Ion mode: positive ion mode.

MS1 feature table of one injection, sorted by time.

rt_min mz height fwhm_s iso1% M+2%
4.52 297.098 1.3e1 9 - -
4.56 128.033 7.1e0 13 - -
4.57 117.937 1.3e1 9 - -
4.57 300.873 1.1e1 6 - -
4.57 108.519 9.1e0 12 - -
4.57 153.134 8.1e0 5 - -
4.59 129.059 1.9e1 4 - -
4.63 147.068 6.8e0 9 - -
4.66 128.958 1.6e1 26 - -
4.66 144.971 9.1e0 10 - -
4.66 102.009 5.1e0 13 - -
4.68 975.277 1.5e1 4 - -
4.68 102.964 1.0e1 7 - -
4.68 102.512 7.7e0 7 - -
4.68 386.864 5.1e0 8 - -
4.69 204.971 4.1e0 10 - -
4.71 130.971 1.7e1 17 - -
4.71 184.928 9.1e0 7 - -
4.71 112.959 8.1e0 7 - -
4.73 153.962 1.5e1 9 - -
4.73 158.008 1.3e1 43 - -
4.73 185.994 7.6e0 7 - -
4.73 211.437 7.1e0 7 - -
4.73 171.973 6.1e0 5 - -
4.74 161.975 1.2e1 8 - -
4.74 235.187 1.0e1 5 - -
4.76 119.962 1.4e1 10 - -
4.76 153.966 1.3e1 7 - -
4.76 144.969 8.1e0 7 - -
4.78 177.059 1.2e1 10 - -
4.80 182.966 1.9e1 7 - -
4.80 118.970 1.1e1 10 - -
4.80 314.905 7.1e0 5 - -
4.80 102.009 5.1e0 13 - -
4.80 111.524 4.1e0 9 - -
4.81 103.967 8.0e0 6 - -
4.83 297.095 1.7e1 6 - -
4.83 114.976 1.5e1 12 - -
4.83 159.971 1.2e1 13 - -
4.85 109.972 1.4e1 10 - -
